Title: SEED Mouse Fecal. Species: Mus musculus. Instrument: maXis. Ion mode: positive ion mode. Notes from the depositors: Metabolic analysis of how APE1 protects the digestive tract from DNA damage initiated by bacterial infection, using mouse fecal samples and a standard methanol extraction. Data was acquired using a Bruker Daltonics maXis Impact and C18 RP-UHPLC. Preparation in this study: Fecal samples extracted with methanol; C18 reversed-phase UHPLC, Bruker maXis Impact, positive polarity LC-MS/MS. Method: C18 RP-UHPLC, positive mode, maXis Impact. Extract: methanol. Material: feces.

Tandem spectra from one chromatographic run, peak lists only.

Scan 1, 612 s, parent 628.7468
117.089: 2; 123.040: 4; 137.054: 3; 175.130: 2; 181.080: 3; 193.080: 2; 195.096: 2; 197.075: 3; 209.075: 3; 221.109: 2; 223.090: 2; 237.105: 3; 251.120: 2; 255.115: 2; 311.139: 2; 313.157: 2; 313.193: 2; 329.151: 5; 369.179: 2; 389.242: 3; 409.258: 3; 438.281: 3; 447.284: 4; 496.818: 2; 505.325: 2; 563.367: 3; 621.408: 3; 628.745: 100

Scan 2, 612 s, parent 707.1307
89.058: 2; 117.088: 3; 123.039: 5; 133.083: 2; 137.055: 2; 179.066: 2; 181.081: 2; 193.080: 2; 197.077: 3; 209.077: 3; 237.106: 2; 251.119: 2; 255.115: 2; 329.150: 4; 385.172: 2; 387.191: 2; 389.244: 2; 409.259: 2; 447.282: 2; 467.301: 2; 505.324: 2; 563.358: 2; 621.401: 2; 703.566: 1; 705.343: 2; 705.376: 2; 705.441: 2; 707.127: 100

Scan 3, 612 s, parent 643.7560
121.061: 4; 123.039: 19; 137.055: 12; 165.051: 5; 165.089: 4; 179.064: 8; 181.080: 14; 183.061: 8; 193.082: 7; 195.096: 9; 197.074: 13; 209.075: 13; 211.090: 7; 221.110: 5; 223.090: 7; 237.107: 11; 251.121: 5; 255.115: 11; 267.115: 7; 277.135: 5; 295.145: 5; 323.142: 5; 325.155: 9; 329.153: 14; 341.150: 11; 641.323: 4; 641.502: 6; 643.755: 100

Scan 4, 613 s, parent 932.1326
99.080: 1; 117.090: 1; 123.040: 1; 137.057: 1; 157.120: 1; 175.131: 1; 181.081: 1; 186.122: 1; 215.143: 1; 233.172: 1; 389.243: 1; 447.290: 2; 505.331: 2; 563.366: 3; 621.409: 3; 622.413: 1; 679.453: 3; 680.453: 1; 737.490: 2; 738.494: 1; 795.530: 1; 796.538: 1; 853.575: 2; 911.616: 1; 912.622: 1; 930.148: 1; 930.622: 3; 932.132: 100

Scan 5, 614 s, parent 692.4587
117.090: 2; 123.041: 5; 137.056: 3; 157.120: 2; 175.130: 2; 181.081: 4; 183.062: 2; 195.095: 3; 197.077: 3; 209.077: 2; 211.090: 2; 223.090: 2; 235.128: 2; 237.107: 2; 253.102: 2; 255.118: 3; 313.157: 2; 329.154: 6; 341.156: 2; 385.177: 3; 387.192: 3; 389.246: 3; 417.254: 2; 447.286: 4; 505.327: 2; 521.319: 2; 689.568: 2; 692.457: 100

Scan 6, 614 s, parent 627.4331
117.091: 42; 123.040: 100; 137.055: 50; 179.065: 37; 181.081: 52; 193.082: 41; 195.098: 35; 197.078: 70; 209.076: 76; 211.093: 35; 237.111: 32; 251.121: 38; 255.119: 46; 311.145: 34; 329.154: 78; 389.245: 83; 409.261: 73; 438.284: 74; 447.288: 83; 467.303: 61; 467.805: 39; 496.322: 52; 505.328: 91; 563.368: 62; 621.410: 78; 624.027: 99; 625.301: 46; 625.507: 40

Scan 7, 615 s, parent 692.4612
115.074: 2; 117.091: 4; 123.041: 7; 133.084: 2; 137.058: 2; 175.132: 2; 181.083: 4; 183.060: 2; 193.083: 2; 197.076: 3; 209.078: 3; 237.109: 3; 253.139: 2; 255.117: 4; 267.118: 2; 271.114: 2; 313.158: 2; 329.154: 5; 369.184: 2; 383.198: 2; 385.180: 2; 387.195: 3; 403.186: 2; 446.277: 2; 447.284: 2; 475.303: 2; 563.380: 2; 692.461: 100

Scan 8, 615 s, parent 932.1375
99.082: 1; 117.091: 2; 123.040: 1; 157.120: 1; 175.131: 2; 186.122: 1; 215.144: 1; 233.173: 2; 313.195: 1; 389.249: 2; 390.253: 1; 447.288: 3; 505.335: 2; 563.373: 2; 564.374: 1; 621.411: 2; 679.452: 3; 680.456: 1; 737.505: 2; 738.499: 1; 795.538: 2; 796.539: 1; 853.587: 1; 877.910: 1; 878.240: 1; 911.614: 1; 930.623: 1; 932.135: 100

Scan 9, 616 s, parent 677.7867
123.041: 5; 123.080: 2; 137.057: 4; 175.131: 2; 181.081: 2; 193.082: 2; 195.099: 2; 197.076: 4; 209.078: 2; 211.092: 2; 223.093: 3; 255.120: 3; 313.162: 2; 325.158: 2; 329.156: 5; 341.155: 2; 357.151: 2; 389.251: 3; 409.258: 2; 419.262: 2; 467.305: 2; 482.307: 2; 674.935: 3; 675.183: 4; 675.433: 3; 675.503: 2; 675.571: 2; 677.785: 100

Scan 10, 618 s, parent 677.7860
117.091: 2; 123.040: 5; 123.080: 2; 137.056: 5; 181.081: 3; 193.083: 2; 195.098: 4; 197.076: 2; 209.078: 3; 211.092: 3; 223.090: 2; 237.109: 2; 251.125: 2; 253.142: 2; 271.115: 2; 293.172: 2; 295.152: 2; 311.144: 2; 313.159: 3; 329.157: 4; 369.184: 3; 387.196: 2; 389.253: 3; 395.245: 2; 674.932: 2; 675.187: 2; 675.509: 2; 677.786: 100

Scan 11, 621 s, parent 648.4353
117.090: 2; 123.041: 5; 137.056: 4; 175.131: 2; 181.082: 5; 183.062: 2; 193.083: 2; 195.096: 2; 197.076: 4; 209.076: 3; 211.092: 2; 237.110: 3; 255.118: 3; 325.163: 2; 329.155: 7; 341.155: 2; 380.242: 2; 389.248: 4; 409.263: 3; 409.765: 2; 438.280: 2; 447.285: 3; 467.304: 3; 505.329: 3; 585.515: 2; 621.410: 4; 645.537: 3; 648.434: 100

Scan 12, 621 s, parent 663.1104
123.041: 8; 137.057: 5; 165.049: 3; 181.082: 5; 183.063: 2; 193.083: 3; 195.098: 5; 197.077: 3; 209.077: 2; 211.093: 3; 223.094: 3; 237.108: 5; 251.122: 2; 253.106: 2; 255.120: 5; 269.137: 3; 283.112: 3; 295.149: 2; 311.144: 3; 329.154: 4; 355.169: 2; 357.153: 3; 379.169: 2; 389.251: 2; 409.255: 2; 447.284: 2; 661.423: 2; 663.109: 100
